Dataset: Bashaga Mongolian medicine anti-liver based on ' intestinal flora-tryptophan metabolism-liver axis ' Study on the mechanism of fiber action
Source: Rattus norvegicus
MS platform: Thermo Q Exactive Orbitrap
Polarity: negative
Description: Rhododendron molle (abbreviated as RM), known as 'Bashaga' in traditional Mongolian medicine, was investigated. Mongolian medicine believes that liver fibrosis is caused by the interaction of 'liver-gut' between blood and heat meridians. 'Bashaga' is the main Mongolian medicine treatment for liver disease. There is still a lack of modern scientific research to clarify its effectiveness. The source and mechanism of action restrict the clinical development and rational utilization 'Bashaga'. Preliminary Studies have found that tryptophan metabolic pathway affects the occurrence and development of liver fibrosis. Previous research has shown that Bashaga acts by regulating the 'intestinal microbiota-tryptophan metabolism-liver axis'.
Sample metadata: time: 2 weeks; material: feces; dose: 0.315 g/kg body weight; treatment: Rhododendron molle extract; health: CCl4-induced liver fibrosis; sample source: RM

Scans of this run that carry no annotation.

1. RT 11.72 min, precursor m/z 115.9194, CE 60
99.9244:100 115.9194:12 100.9245:8

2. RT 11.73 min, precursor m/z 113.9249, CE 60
97.9298:100 113.9248:22

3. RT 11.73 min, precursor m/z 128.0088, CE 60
99.9244:100 116.8906:46 126.1160:45 128.0087:44

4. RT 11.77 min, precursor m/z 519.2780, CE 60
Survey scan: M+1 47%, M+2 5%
99.9242:100 115.9191:36 444.9034:25 473.9602:25 207.1345:24 182.7831:22

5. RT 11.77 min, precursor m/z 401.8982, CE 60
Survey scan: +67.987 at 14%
61.9869:100 92.3422:6

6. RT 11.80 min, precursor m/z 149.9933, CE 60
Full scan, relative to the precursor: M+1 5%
118.8985:100 63.9910:16 61.9867:13 106.9079:13 97.0070:10 71.9077:10

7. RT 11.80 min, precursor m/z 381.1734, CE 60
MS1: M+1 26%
116.9271:100 99.9243:94 115.9193:9 149.8918:5 171.2181:4 62.9017:4

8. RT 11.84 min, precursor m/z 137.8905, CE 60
99.9243:100 100.9243:41 101.9227:21 93.0334:9 137.8907:5

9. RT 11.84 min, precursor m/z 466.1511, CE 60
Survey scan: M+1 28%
116.9271:100 99.9244:81 96.9586:52 115.9190:20 117.9272:6 61.9868:5 195.0797:5 91.9261:5 75.1006:4 245.2839:4

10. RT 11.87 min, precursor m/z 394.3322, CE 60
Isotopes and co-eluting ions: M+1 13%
130.0861:100 323.2995:97 247.8237:85 221.0846:80 74.9938:78

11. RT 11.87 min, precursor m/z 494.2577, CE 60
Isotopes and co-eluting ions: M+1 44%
115.9195:100 99.9243:99 357.9949:24 100.9323:23 109.0728:21 100.0848:19 131.1150:19 52.9957:18

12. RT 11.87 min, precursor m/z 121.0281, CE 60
61.9867:100 72.6689:17 97.3480:17 66.2189:16

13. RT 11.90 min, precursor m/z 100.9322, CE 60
99.9243:100 100.9322:8 100.9245:8 100.9594:3

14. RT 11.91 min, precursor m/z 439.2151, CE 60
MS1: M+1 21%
99.9243:100 115.9193:93 288.0970:49 125.8824:39

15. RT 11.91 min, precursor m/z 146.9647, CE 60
61.9869:100

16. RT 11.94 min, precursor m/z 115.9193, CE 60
99.9243:100 115.9193:12 100.9244:9

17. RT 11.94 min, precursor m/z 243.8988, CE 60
61.9869:100

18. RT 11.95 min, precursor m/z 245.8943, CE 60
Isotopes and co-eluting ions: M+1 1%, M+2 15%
61.9869:100

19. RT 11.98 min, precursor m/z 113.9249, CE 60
97.9298:100 113.9249:22

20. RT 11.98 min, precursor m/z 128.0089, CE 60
99.9243:100 92.3409:56 103.6328:40 86.0430:38 63.4597:37 61.6908:35

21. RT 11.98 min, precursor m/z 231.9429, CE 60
61.9869:100

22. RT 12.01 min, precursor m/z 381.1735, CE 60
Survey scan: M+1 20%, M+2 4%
99.9243:100 116.9271:97 115.9193:22 100.9320:4

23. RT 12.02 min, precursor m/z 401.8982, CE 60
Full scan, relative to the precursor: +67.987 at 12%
61.9869:100 92.3434:7

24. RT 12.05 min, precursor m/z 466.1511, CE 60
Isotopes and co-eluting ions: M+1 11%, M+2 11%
96.9588:100 116.9268:19 206.1755:13 284.1724:12 79.9554:12 61.9869:12 224.7979:11 99.9235:11 295.2036:11 130.1707:11 195.2161:11 168.1433:10 106.9971:10

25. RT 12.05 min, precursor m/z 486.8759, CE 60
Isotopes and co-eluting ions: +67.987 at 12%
92.3454:100 92.3396:84 405.6790:63 391.0174:52 110.5835:49 266.7811:48 82.7883:45

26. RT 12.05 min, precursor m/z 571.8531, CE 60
254.1004:100 486.8165:96 278.0373:94 293.9550:87 240.1421:87 113.8876:86

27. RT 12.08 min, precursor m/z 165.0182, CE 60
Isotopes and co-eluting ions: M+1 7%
66.0081:100 78.8818:18 67.9475:16 70.9047:15

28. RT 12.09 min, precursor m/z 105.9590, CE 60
105.9590:100 65.0130:9 92.3420:5 79.6952:2 57.2088:2

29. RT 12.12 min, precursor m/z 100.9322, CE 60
99.9243:100 100.9245:8 100.9321:7 100.9594:5

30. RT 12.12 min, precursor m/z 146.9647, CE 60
61.9869:100

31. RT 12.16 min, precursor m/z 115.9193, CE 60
99.9243:100 115.9193:13 100.9243:9

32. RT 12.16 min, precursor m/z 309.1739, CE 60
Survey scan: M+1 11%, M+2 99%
96.9586:100 79.9557:36 95.9509:11 93.2604:7 153.4018:6 214.3848:6 204.4305:6 98.1724:6 106.6902:5

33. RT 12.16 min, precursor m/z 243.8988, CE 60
61.9869:100

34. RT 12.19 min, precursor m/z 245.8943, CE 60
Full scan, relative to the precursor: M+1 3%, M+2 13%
61.9869:100

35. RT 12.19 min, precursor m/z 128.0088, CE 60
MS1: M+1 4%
126.1180:100 70.9144:70 69.9247:69

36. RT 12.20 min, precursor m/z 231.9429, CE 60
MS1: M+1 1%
61.9869:100

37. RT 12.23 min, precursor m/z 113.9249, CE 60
97.9298:100 113.9247:23

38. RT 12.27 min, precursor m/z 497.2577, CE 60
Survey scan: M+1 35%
79.9559:100 96.9587:19 163.0753:14 197.2146:10 278.1824:9 69.9307:6

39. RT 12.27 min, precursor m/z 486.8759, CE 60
136.0203:100 179.1248:98 304.9560:92 87.0286:77

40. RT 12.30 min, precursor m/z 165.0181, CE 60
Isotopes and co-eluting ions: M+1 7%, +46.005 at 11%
66.0083:100 85.0905:14 79.9426:12 73.9396:12

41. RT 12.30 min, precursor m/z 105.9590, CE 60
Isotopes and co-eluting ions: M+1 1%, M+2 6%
105.9590:100 65.0130:9 83.8843:2 65.9971:2 72.0786:2

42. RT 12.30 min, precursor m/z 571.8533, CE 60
411.3885:100 113.1267:80 223.7531:72 287.1775:70 281.2530:70 205.8659:70 160.8873:69

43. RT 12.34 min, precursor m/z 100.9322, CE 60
99.9243:100 100.9245:9 100.9594:7 100.9321:6

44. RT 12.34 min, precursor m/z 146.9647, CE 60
61.9869:100

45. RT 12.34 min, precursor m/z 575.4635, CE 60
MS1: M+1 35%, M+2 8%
61.9869:100 98.0380:6 398.2138:5 71.0878:5 117.8899:5 50.9261:5

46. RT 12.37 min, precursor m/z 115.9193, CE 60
99.9243:100 115.9193:14 100.9243:7

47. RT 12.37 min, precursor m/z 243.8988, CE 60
61.9869:100

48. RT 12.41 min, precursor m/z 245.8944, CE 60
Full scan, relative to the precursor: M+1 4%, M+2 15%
61.9869:100

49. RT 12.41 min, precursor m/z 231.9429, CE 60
61.9869:100

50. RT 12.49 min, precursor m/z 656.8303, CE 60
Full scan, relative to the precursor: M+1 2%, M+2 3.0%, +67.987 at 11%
92.3444:100 151.3092:21 360.7038:21 418.5996:21 279.9871:19 127.1155:16

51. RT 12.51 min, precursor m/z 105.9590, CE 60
105.9590:100 65.0130:6 64.0054:1 97.1238:1 66.0180:1

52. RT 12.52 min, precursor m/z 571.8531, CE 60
523.1522:100 332.8410:92 511.9362:86 177.2251:83 178.2250:79 266.0754:72

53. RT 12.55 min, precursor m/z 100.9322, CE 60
99.9243:100 100.9595:12 100.9245:9 100.9321:6

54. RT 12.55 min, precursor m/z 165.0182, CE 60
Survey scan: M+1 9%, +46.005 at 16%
66.0082:100 76.9118:19 89.9241:19 61.9865:16 119.1529:15

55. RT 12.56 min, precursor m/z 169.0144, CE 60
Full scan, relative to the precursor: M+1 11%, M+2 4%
65.9970:100 114.0083:25 73.1833:11 114.9281:11 116.5751:10 129.2029:9 80.6285:9 59.2098:8 55.7675:7

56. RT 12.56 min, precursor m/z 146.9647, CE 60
61.9869:100

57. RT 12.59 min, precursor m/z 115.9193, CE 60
99.9243:100 115.9193:14 100.9244:9

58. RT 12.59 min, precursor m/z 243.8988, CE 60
61.9869:100

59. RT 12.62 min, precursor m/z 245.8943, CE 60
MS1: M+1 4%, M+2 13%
61.9869:100

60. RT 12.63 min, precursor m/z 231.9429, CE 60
61.9869:100

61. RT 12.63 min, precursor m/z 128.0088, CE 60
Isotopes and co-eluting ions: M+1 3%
99.9238:100 88.1117:79 77.9512:70

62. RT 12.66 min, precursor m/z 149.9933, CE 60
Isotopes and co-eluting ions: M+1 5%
61.9868:100 106.2228:84 65.9684:72 59.7475:70 64.4270:70 66.5049:70 55.0126:66

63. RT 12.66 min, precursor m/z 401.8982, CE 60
61.9869:100

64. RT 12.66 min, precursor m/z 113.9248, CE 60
97.9299:100 113.9248:23

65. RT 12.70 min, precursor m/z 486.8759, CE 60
92.3435:100 229.5070:26 235.2067:23 130.3280:23 225.1174:22 182.6661:21

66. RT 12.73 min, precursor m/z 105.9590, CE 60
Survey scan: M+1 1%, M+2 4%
105.9590:100 65.0129:8 64.0051:2 68.8833:1 89.9846:1 63.9770:1

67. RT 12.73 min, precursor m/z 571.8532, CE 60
448.8996:100 96.0260:93 520.4166:90 315.8719:88 483.0727:88

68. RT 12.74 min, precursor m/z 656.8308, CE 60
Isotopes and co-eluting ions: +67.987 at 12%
92.3404:100 173.8790:24 255.9269:23 138.7018:20 152.2216:18 124.5692:16

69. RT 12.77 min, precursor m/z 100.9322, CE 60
99.9243:100 100.9245:9 100.9594:8 100.9321:8

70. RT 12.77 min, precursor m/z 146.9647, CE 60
61.9869:100

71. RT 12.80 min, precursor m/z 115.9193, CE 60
99.9243:100 115.9193:13 100.9244:8

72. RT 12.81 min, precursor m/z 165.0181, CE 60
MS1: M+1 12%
66.0083:100 89.9241:77 61.9868:21 92.3421:16 95.5075:15 95.5012:14 63.3331:13 82.6791:13 77.4807:13

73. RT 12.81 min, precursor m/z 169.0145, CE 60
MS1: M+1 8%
65.9969:100 114.0084:24 61.9867:17 161.0195:16

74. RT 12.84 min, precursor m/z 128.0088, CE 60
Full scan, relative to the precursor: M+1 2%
99.9247:100 78.9324:64 95.8782:63

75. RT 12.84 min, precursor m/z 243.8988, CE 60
61.9869:100

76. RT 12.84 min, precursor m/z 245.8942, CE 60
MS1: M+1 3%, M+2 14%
61.9869:100

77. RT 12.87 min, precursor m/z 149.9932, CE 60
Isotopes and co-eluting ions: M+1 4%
61.9868:100 63.9910:92 108.0961:56 65.3992:56 92.3436:56 62.2556:48 63.5925:44 58.1930:43 55.2626:39

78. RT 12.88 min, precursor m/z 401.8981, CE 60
61.9869:100

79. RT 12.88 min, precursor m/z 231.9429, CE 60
61.9869:100

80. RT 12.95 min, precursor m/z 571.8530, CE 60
490.4180:100 125.9544:78 184.1051:78 391.0130:78 277.9023:77

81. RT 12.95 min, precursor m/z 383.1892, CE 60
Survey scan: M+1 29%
99.9242:100 116.9271:90 61.9867:11 115.9191:10 345.0886:7 304.9050:6 196.7747:6

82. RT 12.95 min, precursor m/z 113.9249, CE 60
97.9298:100 113.9248:25

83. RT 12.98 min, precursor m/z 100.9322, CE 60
99.9243:100 100.9595:15 100.9245:8 100.9322:8

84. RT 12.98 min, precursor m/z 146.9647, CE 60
61.9869:100
